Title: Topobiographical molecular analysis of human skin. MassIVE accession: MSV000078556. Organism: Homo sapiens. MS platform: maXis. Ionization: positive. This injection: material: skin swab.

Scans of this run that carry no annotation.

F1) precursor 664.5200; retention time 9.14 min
dominant (> 50 %) | 662.488, 661.455, 656.495, 655.996, 640.440, 629.958, 627.484, 626.972, 289.237, 255.157, 227.203, 173.153, 117.090, 115.112
major (20–50 %) | 659.151, 612.007, 482.854, 369.248, 366.797, 327.755, 311.298, 299.739, 298.728, 269.722, 241.210, 231.187, 214.150, 118.094

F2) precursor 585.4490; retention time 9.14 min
dominant (> 50 %) | 585.455, 580.755, 580.422, 579.102
major (20–50 %) | 583.416, 582.740, 582.409, 582.076, 581.090, 579.446, 563.375, 429.282, 385.800, 330.237, 327.761, 301.214, 299.242, 298.734, 272.195, 270.221, 233.174, 173.154, 115.110
minor (5–20 %) | 582.468, 504.387, 356.777, 117.089

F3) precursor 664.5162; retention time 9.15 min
dominant (> 50 %) | 664.509
minor (5–20 %) | 656.496, 231.191, 173.153, 115.112
trace (≤ 5 %) | 663.000, 662.823, 662.506, 662.458, 661.971, 661.477, 660.979, 658.976, 657.001, 655.995, 640.445, 629.449, 627.476, 626.973, 327.760, 289.233, 270.217, 269.715, 233.173, 214.152, 175.132, 117.091, 116.115

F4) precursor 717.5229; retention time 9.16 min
dominant (> 50 %) | 717.516, 715.038, 714.537
major (20–50 %) | 715.538, 640.947, 640.445
minor (5–20 %) | 714.873, 708.995, 706.531, 706.016, 676.391, 641.945, 641.447, 638.455, 586.390, 447.289, 328.255, 283.262, 281.238, 233.175, 231.191, 231.161, 157.122, 117.092, 115.076

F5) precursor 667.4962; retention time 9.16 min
dominant (> 50 %) | 667.489, 665.013, 664.510
major (20–50 %) | 665.511
minor (5–20 %) | 665.072, 657.000, 656.500, 655.997, 640.945, 269.714, 233.171, 231.197, 199.168, 173.152, 117.090, 115.110
trace (≤ 5 %) | 665.783, 664.004, 659.479, 658.474, 640.442, 629.947, 628.470, 405.318, 298.742, 214.152, 175.131, 174.153

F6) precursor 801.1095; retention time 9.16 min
dominant (> 50 %) | 801.100, 173.152
major (20–50 %) | 640.438, 347.280, 299.239, 233.174, 231.193, 227.198, 115.110
minor (5–20 %) | 799.554, 797.617, 641.451, 640.951, 472.861, 386.299, 385.788, 357.279, 356.784, 349.258, 327.753, 299.730, 298.743, 292.217, 291.218, 289.237, 269.717, 175.133, 117.089

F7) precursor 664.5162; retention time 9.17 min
dominant (> 50 %) | 664.510
minor (5–20 %) | 656.500, 655.998, 173.152, 115.110
trace (≤ 5 %) | 658.982, 658.471, 657.499, 657.001, 654.512, 627.481, 330.228, 328.261, 298.737, 291.218, 289.234, 270.222, 269.717, 243.175, 233.173, 231.195, 214.152, 199.166, 175.131, 174.152, 157.122, 117.090

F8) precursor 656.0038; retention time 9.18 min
dominant (> 50 %) | 655.999, 653.484, 652.986, 652.484
major (20–50 %) | 651.978, 629.446, 327.757, 298.739, 231.194, 173.151, 117.088, 115.109
minor (5–20 %) | 654.484, 653.941, 627.475, 626.969, 414.817, 386.309, 356.774, 330.240, 328.255, 301.216, 289.231, 272.698, 270.217, 269.718, 243.176, 175.132

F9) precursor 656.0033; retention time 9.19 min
dominant (> 50 %) | 655.995, 173.152
major (20–50 %) | 652.983, 652.482, 269.718, 233.173, 231.193, 115.111
minor (5–20 %) | 653.484, 629.454, 627.483, 626.969, 385.803, 356.782, 347.277, 327.760, 299.743, 299.240, 298.741, 291.213, 289.235, 272.196, 261.206, 243.178, 241.197, 176.136, 174.159, 117.092

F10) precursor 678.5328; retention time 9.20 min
dominant (> 50 %) | 678.526
minor (5–20 %) | 676.485, 675.975, 675.474, 674.974, 670.011, 640.950, 640.445, 365.135, 173.152, 115.111
trace (≤ 5 %) | 676.952, 676.549, 671.020, 656.497, 641.457, 628.873, 366.142, 337.104, 305.203, 289.233, 283.258, 269.722, 234.175, 231.194, 175.135, 149.102, 117.089

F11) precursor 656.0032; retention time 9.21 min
dominant (> 50 %) | 655.996, 173.152
major (20–50 %) | 298.739, 233.174, 231.195
minor (5–20 %) | 653.487, 652.983, 414.824, 405.322, 386.306, 385.806, 356.782, 328.262, 327.760, 301.216, 299.241, 291.215, 289.236, 272.196, 270.218, 269.718, 243.172, 241.199, 175.131, 117.091, 115.111
trace (≤ 5 %) | 234.178, 214.153

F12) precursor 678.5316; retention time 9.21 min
dominant (> 50 %) | 678.525
major (20–50 %) | 675.478
minor (5–20 %) | 676.963, 676.485, 675.977, 674.972, 670.004, 365.135, 173.152, 115.111
trace (≤ 5 %) | 675.414, 671.017, 670.509, 666.968, 655.993, 641.453, 640.940, 640.436, 579.348, 337.106, 289.231, 233.171, 231.196, 174.159, 117.091, 116.113, 115.078

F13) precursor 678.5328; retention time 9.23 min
dominant (> 50 %) | 678.525
minor (5–20 %) | 675.977, 675.474, 674.975
trace (≤ 5 %) | 676.984, 676.479, 670.514, 670.008, 666.964, 666.461, 656.503, 457.963, 405.326, 370.791, 365.138, 347.279, 338.109, 337.103, 312.755, 298.741, 289.236, 233.174, 231.196, 174.155, 173.151, 157.116, 117.089, 115.110

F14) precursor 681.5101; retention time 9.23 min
dominant (> 50 %) | 679.028, 678.526
major (20–50 %) | 681.505, 679.526
minor (5–20 %) | 678.957, 678.455, 677.956, 173.150
trace (≤ 5 %) | 679.968, 679.453, 679.231, 677.456, 671.009, 670.512, 670.013, 656.495, 655.997, 387.269, 365.134, 337.100, 289.240, 256.239, 233.175, 231.195, 174.158, 158.124, 117.090, 115.112

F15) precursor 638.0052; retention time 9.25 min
dominant (> 50 %) | 635.990, 635.488
major (20–50 %) | 636.492, 627.476, 626.974, 173.152
minor (5–20 %) | 630.462, 629.954, 629.451, 628.482, 627.977, 269.720, 231.195, 117.091, 115.111
trace (≤ 5 %) | 628.985, 621.424, 429.280, 371.238, 349.261, 347.275, 330.232, 327.755, 301.214, 291.215, 289.237, 233.177, 175.132

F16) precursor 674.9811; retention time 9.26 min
dominant (> 50 %) | 674.976
major (20–50 %) | 671.470, 670.968, 173.153
minor (5–20 %) | 671.971, 670.015, 666.463, 115.111
trace (≤ 5 %) | 672.471, 671.103, 670.509, 670.467, 667.974, 667.458, 666.960, 655.998, 559.356, 396.275, 289.233, 233.174, 231.194, 174.156, 117.091, 101.095

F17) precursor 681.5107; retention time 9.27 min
dominant (> 50 %) | 679.027, 678.526
major (20–50 %) | 681.503, 679.528
minor (5–20 %) | 678.454, 677.955, 173.152, 117.090
trace (≤ 5 %) | 679.635, 679.458, 679.321, 678.953, 678.396, 677.451, 671.012, 670.511, 670.010, 656.994, 656.501, 655.995, 289.237, 233.174, 231.194, 175.130, 115.110

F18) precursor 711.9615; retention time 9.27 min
dominant (> 50 %) | 711.955, 669.969, 669.464
major (20–50 %) | 670.471
minor (5–20 %) | 709.521, 709.446, 708.526, 695.872, 687.941, 687.441, 686.925, 684.952, 670.965, 668.965, 657.007, 640.942, 322.242, 315.123, 227.199, 203.172, 174.155, 161.134, 150.052, 108.086
trace (≤ 5 %) | 669.125, 656.000, 652.941, 318.222

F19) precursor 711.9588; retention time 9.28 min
dominant (> 50 %) | 669.965, 669.462
major (20–50 %) | 711.953, 670.467
minor (5–20 %) | 709.526, 687.930, 686.435, 671.470, 670.974, 513.302, 360.948, 300.105
trace (≤ 5 %) | 705.197, 678.465, 653.439, 651.933, 571.873, 571.322, 353.191, 289.215, 285.206, 264.132, 223.054, 204.165, 173.154, 171.137, 117.091, 115.107

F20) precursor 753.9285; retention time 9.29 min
dominant (> 50 %) | 669.966, 669.464
major (20–50 %) | 670.466
minor (5–20 %) | 671.473, 670.971
trace (≤ 5 %) | 753.919, 752.081, 751.403, 750.901, 712.438, 711.954, 706.454, 687.428, 680.460, 679.512, 678.451, 677.955, 671.981, 668.874, 611.490, 575.364, 544.834, 445.984, 283.158, 221.077, 161.111, 115.078, 108.086

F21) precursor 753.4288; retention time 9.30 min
dominant (> 50 %) | 669.966, 669.466
major (20–50 %) | 670.468
minor (5–20 %) | 670.967
trace (≤ 5 %) | 751.561, 750.521, 686.928, 681.447, 678.461, 677.966, 675.476, 674.970, 673.937, 671.972, 671.466, 669.102, 669.022, 668.502, 667.496, 666.989, 613.400, 564.320, 465.327, 241.198, 227.041, 193.084, 173.157, 121.102

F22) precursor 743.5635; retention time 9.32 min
dominant (> 50 %) | 743.559, 669.964, 669.466
major (20–50 %) | 741.930, 740.934, 670.466, 157.122
minor (5–20 %) | 742.040, 741.534, 741.448, 741.019, 740.435, 739.932, 711.951, 686.933, 679.464, 677.454, 670.970, 667.493, 666.984, 665.522, 665.013, 664.515, 663.434, 291.217, 215.161, 191.070, 189.007

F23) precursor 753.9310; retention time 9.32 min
dominant (> 50 %) | 669.968, 669.465
major (20–50 %) | 670.468
minor (5–20 %) | 751.564, 671.478, 670.973
trace (≤ 5 %) | 751.404, 750.266, 718.416, 712.947, 712.447, 711.962, 698.934, 686.425, 678.450, 677.975, 677.450, 671.974, 670.305, 669.890, 669.299, 669.213, 668.997, 668.496, 667.481, 570.857, 129.993, 115.113

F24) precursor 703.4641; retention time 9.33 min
dominant (> 50 %) | 669.966, 669.466
major (20–50 %) | 670.469
minor (5–20 %) | 703.466, 701.539, 701.209, 701.023, 700.942, 700.521, 700.442, 699.944, 684.955, 684.449, 682.964, 670.973, 655.998
trace (≤ 5 %) | 695.894, 683.961, 664.961, 656.495, 544.394, 291.212, 241.195, 231.185, 225.994, 197.111, 109.097, 97.068

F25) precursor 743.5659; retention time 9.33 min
dominant (> 50 %) | 743.555, 669.968, 669.464
major (20–50 %) | 670.472, 666.984
minor (5–20 %) | 742.058, 741.532, 741.439, 741.022, 740.931, 740.426, 739.916, 735.046, 677.438, 670.972, 669.829, 667.488, 665.012, 664.514, 355.242, 289.239, 249.073, 233.171, 215.165, 175.163, 173.154, 157.123, 133.083

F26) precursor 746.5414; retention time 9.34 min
dominant (> 50 %) | 746.538, 744.054, 743.557, 669.965, 669.463, 666.985
major (20–50 %) | 744.559, 670.468, 667.490, 157.121
minor (5–20 %) | 743.995, 743.465, 735.541, 726.688, 677.942, 668.500, 668.459, 667.991, 665.006, 664.513, 543.383, 429.282, 337.107, 329.250, 323.246, 307.103, 283.268, 115.070

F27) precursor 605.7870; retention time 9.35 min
dominant (> 50 %) | 605.782, 603.797
major (20–50 %) | 604.133, 600.440, 600.108, 599.773, 598.453, 598.122, 272.196, 269.718, 233.173, 173.153, 117.089
minor (5–20 %) | 601.756, 601.428, 600.776, 598.955, 598.789, 330.228, 327.759, 322.905, 301.219, 298.741, 243.176, 231.193, 175.132, 115.109

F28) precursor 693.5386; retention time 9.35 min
dominant (> 50 %) | 693.532
minor (5–20 %) | 691.519, 685.523, 685.021, 657.002, 656.001, 298.736, 173.151, 117.089, 115.110
trace (≤ 5 %) | 689.995, 688.491, 687.492, 681.150, 670.488, 669.757, 659.473, 658.483, 568.944, 438.991, 422.350, 328.205, 299.248, 243.176, 233.175, 231.201, 175.135, 157.106

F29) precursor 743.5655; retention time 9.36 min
dominant (> 50 %) | 743.556, 669.967
major (20–50 %) | 741.529, 670.468, 669.464, 664.503, 157.124
minor (5–20 %) | 742.021, 741.947, 741.456, 741.312, 741.020, 740.506, 740.430, 739.929, 739.555, 677.958, 677.445, 670.978, 667.996, 667.493, 666.989, 665.016, 373.212, 175.136, 173.153, 117.089, 115.072

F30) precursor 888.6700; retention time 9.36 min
dominant (> 50 %) | 888.661, 173.153
major (20–50 %) | 812.583, 669.966, 669.468, 231.196, 117.090, 115.110
minor (5–20 %) | 886.705, 879.659, 815.060, 814.566, 812.089, 810.112, 670.978, 510.913, 481.867, 443.833, 408.309, 349.255, 307.248, 298.739, 289.236, 269.715, 233.171, 175.132, 157.120, 115.075
